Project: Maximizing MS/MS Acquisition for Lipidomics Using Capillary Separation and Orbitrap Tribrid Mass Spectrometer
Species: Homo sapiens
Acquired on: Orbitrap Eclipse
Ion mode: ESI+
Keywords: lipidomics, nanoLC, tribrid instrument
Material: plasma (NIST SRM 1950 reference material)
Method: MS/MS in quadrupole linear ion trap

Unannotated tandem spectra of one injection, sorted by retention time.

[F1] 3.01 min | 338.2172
mass,relative abundance (%)
58.887,20
68.951,10
87.072,9
88.066,15
99.083,8
101.040,100
111.001,12
115.024,7
135.030,6
169.004,7
171.146,6
184.960,7
194.078,8
215.124,10
231.208,6
245.972,9
250.236,15
252.855,11
256.069,14
275.324,8
277.840,13
279.728,9

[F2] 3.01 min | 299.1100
mass,relative abundance (%)
54.993,32
56.999,84
69.050,17
81.026,18
82.993,20
84.962,21
95.040,16
99.006,14
109.029,17
111.006,16
122.974,19
133.047,16
155.032,17
169.077,15
225.141,15
226.972,15
228.980,23
253.249,23
280.967,100
281.344,26
282.998,69
285.036,21

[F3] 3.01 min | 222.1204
mass,relative abundance (%)
56.965,7
62.980,5
72.956,100
73.971,47
74.936,4
86.875,12
91.058,97
92.035,63
94.989,11
96.002,12
101.083,4
136.114,5
162.974,5
166.004,5
180.041,6
204.116,49

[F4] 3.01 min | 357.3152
mass,relative abundance (%)
57.047,30
72.974,100
74.953,12
83.048,11
85.062,14
91.009,71
92.089,11
93.046,19
94.963,10
99.020,17
111.017,11
115.056,21
177.161,12
227.114,18
255.310,12
268.850,19
271.076,15
285.979,14
286.915,74
311.238,28
321.257,10
339.104,25

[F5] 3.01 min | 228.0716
mass,relative abundance (%)
54.954,100
56.027,34
56.961,15
59.993,21
66.948,8
68.994,11
73.020,19
73.986,7
81.060,11
83.079,39
84.041,40
88.044,16
95.044,19
97.008,8
108.004,8
109.021,16
128.077,6
170.972,6
174.990,11
200.242,8
210.165,24
211.142,6

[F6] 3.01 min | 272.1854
mass,relative abundance (%)
54.939,17
56.959,100
57.891,41
69.017,20
69.989,23
70.974,30
80.934,24
82.875,34
84.952,23
94.971,27
96.991,35
109.115,17
111.064,22
123.054,37
125.140,61
152.966,59
155.811,18
181.029,23
198.167,19
237.214,20
253.975,45
254.301,29

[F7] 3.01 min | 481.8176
mass,relative abundance (%)
81.033,14
195.005,11
198.901,11
218.864,13
239.039,14
241.750,13
273.180,11
278.907,11
319.001,12
367.879,16
377.917,11
407.193,18
407.929,68
411.966,12
423.153,11
425.271,15
425.894,100
427.119,12
436.941,18
443.190,12
445.874,11
463.842,12

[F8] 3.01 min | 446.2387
mass,relative abundance (%)
72.985,30
73.999,7
90.980,23
99.002,100
149.038,18
149.989,10
166.959,12
168.019,7
185.129,5
203.209,16
204.115,23
205.018,9
224.947,10
325.919,5
340.979,8
341.923,16
342.312,8
343.873,5
357.389,5
358.805,16
359.184,25
359.985,84

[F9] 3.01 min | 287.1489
mass,relative abundance (%)
54.965,22
57.062,15
62.960,26
68.968,48
81.009,18
94.857,13
97.114,11
99.068,100
111.062,44
116.937,10
125.038,24
158.941,12
160.961,17
161.911,28
162.990,16
212.898,14
215.186,10
218.146,16
227.185,12
231.129,11
251.153,12
268.966,23

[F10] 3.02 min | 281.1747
mass,relative abundance (%)
56.974,48
64.898,14
68.922,17
73.042,39
85.093,12
91.077,38
95.014,34
109.060,15
111.132,13
112.979,13
123.134,44
125.040,10
137.084,10
148.997,16
149.943,13
150.923,42
157.034,13
223.137,11
224.960,13
262.962,12
264.889,52
266.975,100

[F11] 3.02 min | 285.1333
mass,relative abundance (%)
54.902,43
57.014,63
62.942,38
70.984,24
81.115,21
85.041,33
87.936,65
89.012,32
95.034,34
99.006,93
109.100,23
135.001,24
141.998,73
143.040,85
144.032,100
159.841,73
161.125,23
170.039,20
172.040,20
216.039,53
267.227,26
268.940,47

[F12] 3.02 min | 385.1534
mass,relative abundance (%)
56.924,15
70.900,15
72.945,12
101.012,23
110.993,56
129.022,100
147.068,51
149.055,8
223.014,8
224.245,6
225.089,12
225.960,17
227.024,19
228.105,21
240.074,6
241.029,20
242.157,6
284.954,14
299.112,6
300.141,6
302.076,6
354.940,11

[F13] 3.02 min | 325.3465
mass,relative abundance (%)
54.944,32
57.030,100
69.069,50
70.989,34
81.063,15
83.032,49
85.057,29
91.094,15
97.049,27
111.083,57
113.055,21
123.093,34
136.966,23
171.040,17
191.032,18
233.286,25
247.291,15
265.033,19
267.090,18
279.231,17
289.362,23
307.089,33

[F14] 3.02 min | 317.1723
mass,relative abundance (%)
69.003,56
71.025,68
81.087,28
94.984,30
98.929,33
123.134,32
135.129,63
159.199,36
167.100,27
183.973,27
193.128,38
203.124,43
229.101,28
239.136,31
244.220,27
257.236,57
264.096,30
271.105,51
275.156,56
289.020,35
299.242,100
299.947,54

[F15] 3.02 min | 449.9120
mass,relative abundance (%)
72.943,14
75.048,15
77.094,14
98.989,100
134.942,23
207.002,15
208.940,58
210.962,70
250.800,16
284.886,14
289.926,14
320.887,38
323.000,58
326.147,14
331.894,28
337.705,15
339.301,23
355.054,41
382.232,13
394.034,27
415.094,68
432.908,21

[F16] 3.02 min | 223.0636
mass,relative abundance (%)
54.916,100
56.936,5
68.969,4
79.013,11
81.068,33
95.111,4
105.008,42
147.036,8

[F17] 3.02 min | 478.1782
mass,relative abundance (%)
72.958,19
149.006,49
167.016,36
168.919,22
221.071,57
222.173,27
223.070,48
225.041,58
226.023,24
227.033,63
238.997,86
239.942,36
241.053,52
283.061,18
295.060,26
296.113,30
297.012,65
299.012,42
300.174,17
300.971,81
355.084,19
371.037,100

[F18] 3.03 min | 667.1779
mass,relative abundance (%)
95.980,40
170.137,29
220.936,82
288.936,47
329.001,44
335.246,83
359.004,32
359.335,29
363.158,30
401.274,38
444.971,30
449.282,100
453.030,31
474.831,55
494.674,35
500.657,34
516.100,33
518.680,31
547.135,33
561.647,32
595.155,32
620.856,38

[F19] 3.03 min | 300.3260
mass,relative abundance (%)
42.934,27
54.950,26
56.937,100
69.069,55
70.917,51
80.999,43
82.966,30
86.107,32
88.972,55
97.096,51
97.959,26
99.072,22
123.113,59
125.139,24
143.104,20
157.143,24
229.128,33
247.198,20
281.806,24
282.129,41
283.047,38
283.933,30

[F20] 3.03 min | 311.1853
mass,relative abundance (%)
56.998,10
73.073,24
82.989,4
91.100,20
97.108,6
221.099,85
224.942,44
227.020,7
239.094,100
293.163,5
311.181,15

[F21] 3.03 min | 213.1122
mass,relative abundance (%)
54.985,70
56.964,76
66.946,32
69.050,100
70.961,27
80.949,43
83.025,31
93.121,31
95.054,54
97.132,28
99.027,41
109.078,50
111.026,43
115.024,23
125.074,27
129.072,23
137.180,45
139.069,33
149.102,31
157.121,51
167.105,33
170.967,34

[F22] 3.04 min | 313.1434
mass,relative abundance (%)
56.967,36
69.016,15
71.053,45
81.053,32
83.042,10
91.047,100
92.045,49
93.111,28
95.115,14
96.998,18
121.114,47
139.067,95
148.974,97
149.948,24
151.049,31
159.168,10
185.073,29
203.089,88
225.004,20
226.104,31
227.001,27
255.247,10

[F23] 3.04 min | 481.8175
mass,relative abundance (%)
62.978,31
182.928,37
202.146,37
296.770,32
342.306,32
364.861,29
365.753,29
381.300,78
386.938,30
389.917,40
407.735,50
408.364,38
408.800,69
414.709,33
418.872,48
426.694,28
427.043,28
446.727,51
448.326,29
455.068,78
464.823,100
465.334,41

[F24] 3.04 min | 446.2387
mass,relative abundance (%)
56.933,23
71.018,19
72.991,14
91.100,11
99.028,21
100.051,6
148.993,100
151.023,6
167.042,17
169.010,4
223.164,7
225.053,5
326.800,6
342.828,4
358.905,18
359.972,9
361.020,54
429.106,6

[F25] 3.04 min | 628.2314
mass,relative abundance (%)
149.046,28
168.945,30
221.092,31
223.132,62
225.066,42
227.093,100
229.046,58
239.006,61
240.030,69
241.048,97
296.123,25
297.344,40
299.013,51
355.073,31
359.075,33
371.035,49
372.136,25
373.061,36
498.602,27
525.351,29
547.377,22
608.041,20

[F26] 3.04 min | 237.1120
mass,relative abundance (%)
57.060,64
58.893,100
68.990,33
81.063,34
83.037,37
93.048,43
95.052,72
105.100,29
107.095,37
109.089,52
121.063,36
135.175,36
137.065,72
141.037,31
141.925,32
145.044,44
149.010,48
161.056,43
179.068,52
191.171,37
218.969,31
220.185,78

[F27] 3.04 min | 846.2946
mass,relative abundance (%)
85.921,17
123.004,21
221.196,31
225.039,100
239.095,77
274.929,17
295.091,15
299.013,41
313.997,17
369.156,20
386.958,16
419.964,32
470.001,17
473.201,26
501.655,31
504.282,17
569.442,17
614.942,19
692.328,20
700.277,17
704.163,17
725.846,20

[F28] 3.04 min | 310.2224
mass,relative abundance (%)
56.962,17
58.971,47
59.961,10
68.994,4
95.860,5
97.065,4
101.106,100
109.118,5
116.940,6
118.136,4
121.013,7
123.020,8
123.946,7
195.986,4
235.840,4
265.096,17
275.229,5
292.253,14

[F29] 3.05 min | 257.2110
mass,relative abundance (%)
54.941,14
56.919,45
70.992,21
81.001,13
83.063,11
89.040,18
95.086,14
107.990,100
109.112,14
121.994,25
133.104,13
136.062,61
136.988,13
140.993,25
142.097,21
147.105,11
151.093,12
158.980,13
187.202,13
199.155,16
211.098,16
238.996,13

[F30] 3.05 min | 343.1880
mass,relative abundance (%)
57.051,26
68.956,10
72.951,47
73.948,11
74.926,10
91.034,50
93.123,12
98.989,13
100.956,8
105.021,58
109.125,10
111.102,8
125.050,25
135.039,10
136.879,8
163.093,100
202.161,18
220.168,25
240.169,15
325.256,23
326.099,8
326.864,27
